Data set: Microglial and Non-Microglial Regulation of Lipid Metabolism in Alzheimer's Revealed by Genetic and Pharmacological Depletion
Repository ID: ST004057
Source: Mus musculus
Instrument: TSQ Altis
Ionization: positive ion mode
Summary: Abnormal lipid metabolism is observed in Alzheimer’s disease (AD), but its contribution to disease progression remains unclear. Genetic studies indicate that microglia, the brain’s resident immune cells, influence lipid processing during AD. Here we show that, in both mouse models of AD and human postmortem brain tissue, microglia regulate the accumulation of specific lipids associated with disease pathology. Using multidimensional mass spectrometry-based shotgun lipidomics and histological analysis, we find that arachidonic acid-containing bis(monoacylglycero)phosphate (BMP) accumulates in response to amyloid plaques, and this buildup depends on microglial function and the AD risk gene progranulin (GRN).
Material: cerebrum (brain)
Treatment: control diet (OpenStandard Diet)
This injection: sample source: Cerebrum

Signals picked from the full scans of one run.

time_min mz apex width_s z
6.36 897.7 3.5e5 28 -
6.36 954.1 3.2e5 22 -
6.36 983.8 2.9e5 15 -
6.37 625.4 5.7e5 53 -
6.37 627.3 5.6e5 47 -
6.37 671.4 5.1e5 340 -
6.37 663.3 4.4e5 14 -
6.37 870.6 4.0e5 95 -
6.37 911.8 3.8e5 85 -
6.37 666.0 3.6e5 9 -
6.37 661.0 3.3e5 6 -
6.37 901.6 3.3e5 37 -
6.37 929.6 3.2e5 47 -
6.37 981.6 3.1e5 28 1
6.37 909.2 2.8e5 14 -
6.39 710.6 5.9e5 51 -
6.39 721.4 5.1e5 30 -
6.39 744.3 3.8e5 6 -
6.39 619.9 3.7e5 13 -
6.39 932.8 2.9e5 20 -
6.40 642.8 3.5e5 6 -
6.40 877.9 3.4e5 11 -
6.41 831.8 4.9e5 8 -
6.41 686.9 4.5e5 10 -
6.41 886.4 2.9e5 7 -
6.43 747.9 4.9e5 7 -
6.43 855.4 3.4e5 11 -
6.43 938.5 3.0e5 6 -
6.43 969.4 2.8e5 22 -
6.44 650.4 4.1e5 345 -
6.44 902.4 3.1e5 41 -
6.44 954.5 3.1e5 15 -
6.44 866.9 3.1e5 14 -
6.45 838.6 6.4e5 81 -
6.45 928.7 3.1e5 43 -
6.45 940.1 2.9e5 47 -
6.45 712.9 2.7e5 9 -
6.47 635.3 5.2e5 31 -
6.47 617.1 4.2e5 7 -
6.47 703.7 4.0e5 7 -
6.47 690.8 3.6e5 18 -
6.47 885.6 3.5e5 30 -
6.47 686.1 3.3e5 16 -
6.48 674.7 7.9e5 9 -
6.48 603.7 6.7e5 5 -
6.48 667.4 4.9e5 55 -
6.48 636.3 4.5e5 8 -
6.48 859.1 3.8e5 9 -
6.48 890.3 3.2e5 16 -
6.48 932.4 3.1e5 12 -
6.48 868.4 3.0e5 15 -
6.48 942.2 2.9e5 7 -
6.48 931.5 2.9e5 14 -
6.48 990.1 2.8e5 26 1
6.49 749.4 5.8e5 103 -
6.49 643.5 5.3e5 59 -
6.49 699.0 4.8e5 14 -
6.49 640.8 4.8e5 6 -
6.49 883.8 3.2e5 34 -
6.51 642.4 4.9e5 337 -
6.51 639.9 3.6e5 6 -
6.51 668.1 3.3e5 10 -
6.51 940.8 3.3e5 42 -
6.51 906.3 3.2e5 13 -
6.51 996.9 3.1e5 35 -
6.52 711.6 4.6e5 26 -
6.52 899.3 3.7e5 10 -
6.52 877.1 3.6e5 6 -
6.52 728.1 3.5e5 11 -
6.52 921.9 3.3e5 19 -
6.52 907.3 3.1e5 15 -
6.52 959.4 2.9e5 34 -
6.53 664.9 4.6e5 4 -
6.53 913.4 3.5e5 3 -
6.53 904.0 3.3e5 10 -
6.53 630.0 3.3e5 10 -
6.53 613.7 3.2e5 5 -
6.53 939.6 3.1e5 24 -
6.53 925.4 3.1e5 26 -
6.55 727.4 5.2e5 337 -
6.55 660.9 4.9e5 10 -
6.55 748.9 3.7e5 6 -
6.55 869.3 2.9e5 17 -
6.56 636.0 4.0e5 3 -
6.56 670.2 4.0e5 9 -
6.56 900.6 3.9e5 50 -
6.56 867.4 3.5e5 14 -
6.56 658.7 3.5e5 6 -
6.56 969.7 3.2e5 10 -
6.56 903.7 3.2e5 39 -
6.56 879.2 3.1e5 14 -
6.56 871.2 2.9e5 8 -
6.56 938.2 2.9e5 14 -
6.56 923.4 2.9e5 35 -
6.56 854.1 2.8e5 5 -
6.56 999.0 2.8e5 21 -
6.57 719.0 3.9e5 7 -
6.57 875.8 3.3e5 18 -
6.57 903.3 2.9e5 10 -
6.57 987.7 2.9e5 18 -
6.57 941.8 2.9e5 6 -
6.59 663.1 4.8e5 19 -
6.59 843.5 4.3e5 11 -
6.59 824.8 4.0e5 23 -
6.59 617.9 3.7e5 9 -
6.59 858.2 3.5e5 13 -
6.59 949.2 3.2e5 5 -
6.59 966.6 2.8e5 26 -
6.59 968.4 2.8e5 34 -
6.60 855.6 5.1e5 63 -
6.60 657.4 4.7e5 7 -
6.60 859.6 4.1e5 65 -
6.60 854.9 3.7e5 8 -
6.61 872.1 3.4e5 11 -
6.61 971.4 3.0e5 13 -
6.61 897.2 3.0e5 4 -
6.61 964.0 2.8e5 14 -
6.63 714.4 4.2e5 30 -
6.63 847.2 3.7e5 9 -
6.63 636.2 3.7e5 4 -
6.63 952.2 2.7e5 20 -
6.64 629.1 5.1e5 4 -
6.64 685.1 5.0e5 7 -
6.64 838.2 5.0e5 6 -
6.64 707.6 4.6e5 9 -
6.64 866.5 3.5e5 58 -
6.64 878.4 3.1e5 6 -
6.64 620.6 3.1e5 10 -
6.64 886.3 3.1e5 12 -
6.64 851.0 3.0e5 6 -
6.64 887.2 3.0e5 11 -
6.64 956.4 2.7e5 31 -
6.65 778.2 7.4e5 22 -
6.65 647.2 5.3e5 54 -
6.65 993.6 3.3e5 41 -
6.67 723.6 9.8e5 21 -
6.67 605.0 5.5e5 8 -
6.67 672.1 3.7e5 13 -
6.67 975.7 3.4e5 26 -
6.67 874.0 3.2e5 8 -
6.67 953.3 2.9e5 6 -
6.67 946.9 2.9e5 26 -
6.67 666.6 2.8e5 11 -
6.68 691.2 4.1e5 6 -
6.68 884.7 3.9e5 35 -
6.68 727.0 3.8e5 12 -
6.68 853.1 3.8e5 21 -
6.68 934.8 3.0e5 18 -
6.68 888.1 3.0e5 10 -
6.68 945.5 2.9e5 20 -
6.69 717.1 4.8e5 11 -
6.69 890.1 2.8e5 14 -
6.69 974.0 2.7e5 12 -
6.69 993.0 2.7e5 22 -
6.71 731.3 4.7e5 14 -
6.71 846.2 3.6e5 16 -
6.72 653.2 7.8e5 10 -
6.72 638.4 5.8e5 115 -
6.72 645.8 5.4e5 19 -
6.72 615.9 4.8e5 9 -
6.72 659.9 4.0e5 5 -
6.72 983.8 2.8e5 14 -
6.72 667.8 2.7e5 10 -
6.73 853.6 4.0e5 15 -
6.73 712.7 3.7e5 11 -
6.73 644.0 3.7e5 12 -
6.73 626.7 3.6e5 5 -
6.73 702.2 3.4e5 10 -
6.73 905.6 3.1e5 30 -
6.75 673.2 7.1e5 50 -
6.75 729.4 5.4e5 37 -
6.75 689.1 4.9e5 5 -
6.75 703.2 4.4e5 3 -
6.75 624.3 4.3e5 34 -
6.75 676.9 4.0e5 7 -
6.75 859.2 3.6e5 7 -
6.75 872.6 3.3e5 54 -
6.75 864.2 3.3e5 6 -
6.75 911.1 3.2e5 16 -
6.75 889.2 2.8e5 8 -
6.76 603.6 7.5e5 9 -
6.76 607.0 4.4e5 12 -
6.76 886.0 3.8e5 8 -
6.76 965.8 3.2e5 34 -
6.76 925.8 3.0e5 21 -
6.77 645.2 5.1e5 5 -
6.77 678.1 3.7e5 25 -
6.77 621.9 3.5e5 6 -
6.77 951.7 3.0e5 44 -
6.77 989.0 2.7e5 11 -
6.79 746.3 4.1e5 6 -
6.79 635.8 3.3e5 7 -
6.79 608.5 3.1e5 9 -
6.80 642.9 3.7e5 12 -
6.80 921.2 3.2e5 32 -
6.81 641.7 3.9e5 11 -
6.81 892.6 3.4e5 94 -
6.83 627.7 4.8e5 32 -
6.83 647.2 4.4e5 10 -
6.83 860.6 3.7e5 35 -
6.83 648.9 3.6e5 14 -
6.83 955.7 2.8e5 17 -
6.84 731.9 3.8e5 6 -
6.84 879.1 3.1e5 10 -
6.84 869.2 2.9e5 15 -
6.85 713.0 3.6e5 6 -
6.85 664.5 3.6e5 18 -
6.85 880.1 2.9e5 17 -
6.87 900.7 3.9e5 6 -
6.87 905.1 2.9e5 18 -
6.88 872.9 3.7e5 6 -
6.88 967.9 2.9e5 25 -
6.89 724.7 7.5e5 3 -
6.89 939.7 2.9e5 5 -
6.89 961.0 2.8e5 16 -
6.92 613.7 4.6e5 7 -
6.92 685.8 3.4e5 5 -
6.93 710.0 4.2e5 5 -
6.93 885.3 4.1e5 10 -
6.95 687.9 3.3e5 4 -
